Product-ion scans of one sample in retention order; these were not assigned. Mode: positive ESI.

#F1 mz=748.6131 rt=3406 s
184.0270;1000  185.0185;300  186.0344;128  565.7127;10

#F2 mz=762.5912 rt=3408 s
184.0576;1000  293.3181;451  186.1253;442  358.3127;223  639.5842;162
579.7981;146  185.0191;129  294.2047;113  198.0275;91  524.6144;89
664.7007;85  295.3372;83  200.0965;80  719.5878;76  498.2720;69
616.6590;60

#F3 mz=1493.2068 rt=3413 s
746.6558;1000  747.6577;365  760.6335;169  929.6549;85  761.6998;69
930.7020;42  772.7710;35  720.6085;34  1434.2422;28  1433.1644;21
773.6710;20  748.5817;15  831.7842;15  721.6816;14

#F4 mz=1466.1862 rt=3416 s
746.7321;1000  720.6312;807  760.7469;150  734.6412;141  929.7168;74
747.6656;55  903.7498;52  1407.1249;42  719.6417;39  718.7153;29
745.7152;29  721.6195;28  902.8407;19  844.7111;18  761.6566;16
748.7673;12  831.7999;12  744.6349;12  805.5588;12

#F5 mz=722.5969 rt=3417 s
184.0275;1000  185.0353;300  186.0220;127

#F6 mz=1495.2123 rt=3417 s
747.6537;1000  748.6545;645  746.7183;442  761.6756;203  749.6523;144
762.7540;112  760.6763;109  931.7712;86  930.7051;68  1435.2820;62
773.7293;53  722.7122;46  721.6899;44  774.7807;37  720.6791;36
929.7454;33  763.7209;26  1436.1793;25  746.0082;24  772.6663;21
932.8098;17  833.8359;17

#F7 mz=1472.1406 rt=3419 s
720.6566;1000  722.7346;746  770.7596;549  748.6495;317  768.6445;282
932.9591;260  723.5873;244  744.7827;231  750.8079;217  724.7230;194
752.2036;182  390.3344;176  738.6877;167  603.8337;158  721.6159;156
761.7023;154  933.7983;149  754.7594;139  992.4580;131  709.3989;130
627.8946;117  747.7460;113

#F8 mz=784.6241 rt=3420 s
184.0695;1000  725.6151;933  601.4863;242  488.4001;172  766.8668;127
460.2005;90  768.3528;78  724.5319;60  185.0752;60  600.3806;59
662.0006;51  487.1528;32

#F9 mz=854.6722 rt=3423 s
850.2659;1000  184.0741;748  836.8901;700  818.8016;582  795.5905;494
644.6064;481  820.3654;316  491.3624;256  390.9284;201  575.6888;175
268.1508;90  767.8066;78

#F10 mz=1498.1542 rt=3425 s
749.7611;1000  748.7874;794  750.7101;482  746.8270;410  762.7456;342
931.5372;323  933.8359;291  1137.5774;262  915.8191;219  747.6302;176
765.8855;163  776.6920;132  737.6649;130  723.8419;110  1437.2874;104
722.7014;102  751.6632;92  770.6898;75  1438.6428;68  478.0836;23

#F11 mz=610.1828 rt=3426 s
285.0095;1000  355.0699;768  221.0843;514  149.0448;479  299.0615;429
281.0510;292  239.0949;265  400.9844;252  418.9949;172  344.9765;160
167.0553;127  266.9990;102  225.0427;77  415.0367;57  268.9780;47
326.9658;31  339.0385;30  359.0283;27  283.0300;18  147.0656;18
91.0574;15  341.0177;14

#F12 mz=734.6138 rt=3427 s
184.0161;1000  294.3243;851  295.3366;111  611.6566;88  448.3689;41
589.6268;37  430.3528;36  580.6584;29  185.1471;20  496.0978;16
332.3619;14  537.5977;12  201.0289;11  262.1588;10

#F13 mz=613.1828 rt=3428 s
358.0680;1000  357.0680;930  356.0705;834  355.0699;432  221.0842;306
149.0448;298  287.0065;246  285.0091;246  286.0098;238  222.0849;227
223.0806;204  300.0618;183  239.0948;177  301.0590;168  403.9824;153
288.0074;144  418.0345;134  299.0614;132  240.0953;121  283.0477;118
282.0519;116  421.9938;113

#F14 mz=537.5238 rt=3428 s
281.2686;1000  297.3192;405  155.2043;253  263.2738;196  141.1396;129
221.2289;118  239.2874;102  165.1733;90  123.1176;80  113.1158;73
183.2357;56  519.6678;55  179.0666;37  257.3023;35  127.1464;28
193.1123;22  311.1668;20  243.1373;17

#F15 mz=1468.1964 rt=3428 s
747.6790;1000  721.6723;871  720.7102;819  746.6601;771  748.6967;201
761.6903;179  722.6514;174  734.6864;145  735.7009;139  760.7035;131
1408.2034;111  930.7511;78  904.7910;72  929.7535;68  903.8412;62
1409.2136;41  931.8121;31  762.6344;29  736.7258;22  749.6293;18
719.7064;17  905.7771;17

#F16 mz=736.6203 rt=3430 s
184.0731;1000  185.0768;241  186.0776;123  295.3187;72  294.3149;61
146.9817;60  590.5587;38  612.5393;27  296.3232;26

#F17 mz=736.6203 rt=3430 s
612.6454;1000  294.3517;975  590.7291;572  589.7047;271  591.6914;249
425.2487;242  292.2238;213  184.1954;200  693.3458;197  495.4788;196
449.4185;149  448.2878;87  611.7269;51

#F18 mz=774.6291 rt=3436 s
184.0363;1000  185.0295;317  731.6461;166  186.0893;101  633.8098;16
414.3330;12  481.3989;11  510.5516;10

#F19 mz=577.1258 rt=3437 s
265.3149;1000  502.5085;592  281.1360;352  237.2007;277  149.1877;274
189.1426;231  164.1817;219  166.1950;195  195.1130;175  121.0848;173
359.2448;172  221.2300;168  123.0608;168  220.1502;167  322.2479;155
340.3383;150  219.2796;122  238.2584;107  354.1228;74

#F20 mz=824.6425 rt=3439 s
184.0555;1000  185.0782;213  765.7612;112  186.0555;103  641.6901;47
683.6855;34  640.4883;27  807.5375;17  682.7173;15  671.1230;14
781.5509;13  346.1638;13  783.7905;11  511.2796;11  639.6539;11
512.4586;10

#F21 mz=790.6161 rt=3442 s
184.0349;1000  605.6099;369  185.1135;177  731.6698;87  649.7133;81
186.0563;81  747.6422;66  790.6061;62  761.6594;43  492.5092;31
769.0377;26  635.8060;25  385.3323;23  692.6194;22  606.2137;20
406.3065;18  552.3129;17  452.2448;15  614.7899;11  656.7442;11
480.5014;11

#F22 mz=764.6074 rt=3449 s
584.6639;1000  184.0692;841  185.0759;729  666.5396;622  262.3026;618
764.5975;334  482.2708;209  722.0336;186  479.3747;175  667.6926;165
616.5268;154  383.2032;149  345.1821;148  746.5348;127  581.2948;126
500.3118;119  602.5403;79  524.1989;71  665.4310;68

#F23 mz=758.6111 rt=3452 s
635.5779;1000  184.0666;918  294.3622;176  504.4884;175  634.7355;121
638.8975;120  377.4464;107  741.3879;106  660.8331;96  185.0068;88
292.3491;62  490.3125;46

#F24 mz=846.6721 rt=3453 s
787.7114;1000  184.0677;158  705.7775;127  786.7666;106  663.7255;61
748.6785;47  465.4617;35  788.7290;32  795.8138;32  680.3387;27
661.6941;22  208.2161;18  506.4449;16  443.3143;16  716.6592;16
785.6489;16  580.5293;15  505.1874;14  492.6002;14  581.5895;13
719.4656;12  400.4220;11

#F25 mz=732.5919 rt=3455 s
184.0565;1000  609.7979;390  710.1013;200  688.7410;199  294.3547;196
464.1389;184  504.5462;162  613.6907;151  587.5066;136  448.5282;132
634.9756;117  714.8007;93  635.6375;72  633.6265;62  478.5146;49

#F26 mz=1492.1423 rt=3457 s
746.7151;1000  720.7300;166  772.7731;126  760.7861;120  929.7522;106
1433.2858;64  605.7317;61  747.7975;53  746.0491;49  744.7047;38
734.6893;31  786.8293;26  721.7566;25  772.1641;24  773.6155;19
903.7168;16  955.7350;15  758.7509;13

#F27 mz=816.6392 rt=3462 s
184.0286;1000  757.6580;421  185.0355;348  186.1216;193  718.7081;156
631.8071;89  787.1420;63  798.6278;58  506.3102;56  633.7764;50
369.2281;39  441.3225;36  493.9003;35  675.7906;34  523.0503;29
758.8682;28  552.6406;25  432.4025;22  522.4057;20  801.3477;20
773.6783;19  633.1458;18

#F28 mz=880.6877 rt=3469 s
862.9082;1000  821.7006;369  540.4273;364  580.2016;120

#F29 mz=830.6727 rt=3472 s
771.7310;1000  183.9695;993  492.3021;952  490.1992;566  489.2623;558
689.6936;500  491.5011;395  487.1147;359  708.6038;197  812.7894;169
807.4393;158  563.3394;134  649.5193;105  532.7483;104  444.4335;84
631.5012;83  464.3860;73  787.4098;67  562.4728;65

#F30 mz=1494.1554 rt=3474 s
747.6497;1000  746.6613;795  748.6725;279  606.5848;235  773.6992;184
605.5804;169  772.7059;156  720.6764;156  761.6992;151  721.6305;131
607.6494;111  760.6078;108  930.8513;82  774.7252;63  734.6882;53
929.6135;51  1434.3802;46  787.7976;44  762.6453;38  722.7083;29
1435.3320;29  735.6863;26

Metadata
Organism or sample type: Homo sapiens
Mass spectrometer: LTQ Orbitrap Velos
Study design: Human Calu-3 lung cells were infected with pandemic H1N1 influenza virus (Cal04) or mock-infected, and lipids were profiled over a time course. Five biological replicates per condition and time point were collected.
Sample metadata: method: lipidomics LC-MS/MS, positive mode, C18 column, LTQ Orbitrap Velos; treatment: mock infection; material: cultured lung cells, lipid extract; extract: MPLEx chloroform/methanol, organic phase (lipids); strain: Calu-3; time: 7 h
Title: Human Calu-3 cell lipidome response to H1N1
